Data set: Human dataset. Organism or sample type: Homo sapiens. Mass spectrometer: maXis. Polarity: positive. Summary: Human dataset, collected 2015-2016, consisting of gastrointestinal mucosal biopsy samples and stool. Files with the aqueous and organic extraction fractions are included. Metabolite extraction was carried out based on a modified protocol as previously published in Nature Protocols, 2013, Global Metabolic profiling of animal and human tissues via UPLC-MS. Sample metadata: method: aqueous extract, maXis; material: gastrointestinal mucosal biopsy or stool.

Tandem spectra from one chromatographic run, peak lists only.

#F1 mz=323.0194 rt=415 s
MZ,Int.
47.9206,8
92.9428,7
149.0224,100
150.0258,16
177.0019,8
181.1053,11
200.8526,9
208.9645,7
222.9666,22
283.1156,7

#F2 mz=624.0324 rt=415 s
MZ,Int.
331.9531,2
393.9706,3
413.9763,2
455.9872,3
475.9923,2
477.9884,5
540.0047,12
558.0159,4
622.0293,100
624.0317,2

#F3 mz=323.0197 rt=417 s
MZ,Int.
92.0290,14
149.0233,100
177.0170,13
177.0531,12
178.9775,12
192.9592,15
204.9563,20
206.0295,13
222.9698,12
226.0076,12

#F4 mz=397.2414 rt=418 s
MZ,Int.
115.9593,100
133.9674,28
149.0245,22
247.9345,28
269.9311,24
331.9496,23
332.9340,25
351.9546,27
373.9653,22
393.9691,39

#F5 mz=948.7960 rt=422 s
MZ,Int.
120.0818,44
129.1033,100
136.0773,35
155.0805,21
159.0908,73
169.1365,20
187.0709,21
213.0893,28
284.1244,29
286.1204,20

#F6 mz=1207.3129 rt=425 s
MZ,Int.
110.0694,60
120.0801,82
129.1026,76
132.0814,41
136.0760,85
159.0895,56
226.1188,55
284.1218,100
684.8569,53
730.8978,35

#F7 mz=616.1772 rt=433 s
MZ,Int.
134.0874,6
138.0346,9
160.0465,9
177.0532,7
177.1107,6
257.1052,7
540.0000,8
557.1603,34
558.1605,20
616.1744,100

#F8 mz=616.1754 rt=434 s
MZ,Int.
138.0336,2
498.1497,4
499.1510,2
543.1425,2
555.1691,3
557.1632,44
558.1658,15
559.1697,3
614.1780,8
616.1750,100

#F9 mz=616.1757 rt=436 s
MZ,Int.
498.1491,4
499.1479,1
543.1469,1
555.1691,4
556.1700,1
557.1623,37
558.1651,14
559.1688,3
614.1800,6
616.1762,100

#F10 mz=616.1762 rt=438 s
MZ,Int.
498.1490,4
499.1515,1
543.1465,1
555.1659,3
556.1682,1
557.1628,39
558.1665,15
559.1668,3
614.1798,6
616.1765,100

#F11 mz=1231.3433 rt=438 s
MZ,Int.
110.0727,8
120.0790,8
129.1014,14
284.1255,11
571.1784,28
615.1674,100
616.1715,66
617.1758,20
618.1864,8
1231.3477,38

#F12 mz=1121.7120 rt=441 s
MZ,Int.
120.0805,88
136.0758,80
204.1338,60
244.0927,56
314.1175,56
315.1288,56
326.1709,100
794.4036,80
795.4034,55
907.4852,61

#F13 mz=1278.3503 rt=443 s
MZ,Int.
120.0802,41
129.1008,36
136.0748,32
185.1287,36
326.1714,38
615.1677,100
616.1755,79
617.1779,33
1231.3464,44
1232.3535,38

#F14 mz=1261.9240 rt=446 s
MZ,Int.
136.0753,44
204.1336,60
314.1164,82
326.1716,100
454.2267,66
631.3397,52
741.3218,47
794.4025,58
907.4861,45
1091.6077,43

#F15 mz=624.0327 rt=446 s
MZ,Int.
393.9697,4
413.9753,2
415.9703,2
455.9853,3
475.9936,3
477.9872,5
540.0050,14
558.0161,4
622.0291,100
624.0336,3

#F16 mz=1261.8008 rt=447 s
MZ,Int.
129.1018,53
136.0751,61
204.1337,77
314.1156,87
326.1689,100
454.2291,67
741.3236,63
794.4020,88
907.4895,66
1020.5713,77

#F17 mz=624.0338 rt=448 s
MZ,Int.
393.9688,4
413.9746,2
415.9716,2
455.9851,3
475.9923,3
477.9882,5
540.0047,13
558.0145,4
622.0292,100
624.0314,3

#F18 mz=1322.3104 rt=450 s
MZ,Int.
120.0814,100
129.1017,55
136.0757,51
143.1172,29
189.1229,32
204.0872,41
261.1271,29
616.1766,52
677.8651,42
1091.6108,30

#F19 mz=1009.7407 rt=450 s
MZ,Int.
120.0804,100
129.1014,69
136.0753,93
183.1495,37
204.1341,38
244.0924,61
314.1169,43
315.1269,57
326.1689,56
794.4037,63

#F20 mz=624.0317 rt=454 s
MZ,Int.
331.9531,2
393.9696,3
415.9710,2
455.9868,2
475.9922,3
477.9869,5
540.0054,14
558.0154,5
622.0292,100
624.0327,3

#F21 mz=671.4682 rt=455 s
MZ,Int.
120.0800,13
129.1017,69
133.0876,23
186.1234,100
453.3424,18
548.4114,15
566.4263,28
567.4330,20
616.1869,15
671.4724,50

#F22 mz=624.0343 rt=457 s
MZ,Int.
331.9522,2
393.9696,4
415.9716,3
455.9868,3
475.9930,3
477.9892,6
540.0054,13
558.0157,4
622.0295,100
624.0314,2

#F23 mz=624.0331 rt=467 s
MZ,Int.
393.9684,3
413.9770,2
415.9724,2
455.9855,3
475.9911,3
477.9873,6
540.0049,13
558.0165,4
622.0289,100
624.0305,2

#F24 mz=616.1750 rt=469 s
MZ,Int.
168.1082,7
182.0579,8
437.1926,8
498.1476,12
499.1542,7
557.1625,42
558.1662,17
559.1653,6
614.1785,7
616.1740,100

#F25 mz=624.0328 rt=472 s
MZ,Int.
393.9676,3
413.9753,2
415.9715,2
455.9867,2
475.9915,4
477.9879,5
540.0057,13
558.0153,4
622.0291,100
624.0317,2

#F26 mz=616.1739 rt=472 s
MZ,Int.
136.0594,9
138.0304,8
257.1082,6
498.1547,7
555.1735,9
557.1638,33
558.1658,19
559.1700,8
614.1812,8
616.1753,100

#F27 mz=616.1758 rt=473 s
MZ,Int.
124.0825,11
133.0861,12
144.0756,15
168.1030,12
204.0681,11
217.8437,9
557.1641,64
558.1634,22
614.1731,22
616.1736,100

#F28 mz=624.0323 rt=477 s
MZ,Int.
331.9522,2
393.9691,4
413.9750,2
455.9848,3
475.9935,3
477.9876,6
540.0042,12
558.0147,4
622.0288,100
624.0311,2

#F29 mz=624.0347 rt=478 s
MZ,Int.
331.9527,2
393.9702,3
413.9750,3
415.9717,2
455.9863,3
475.9915,3
477.9886,6
540.0045,13
558.0162,5
622.0291,100

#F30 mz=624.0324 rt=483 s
MZ,Int.
393.9688,3
413.9757,2
415.9706,2
455.9870,3
475.9919,3
477.9881,5
540.0053,11
558.0149,5
622.0293,100
624.0325,2
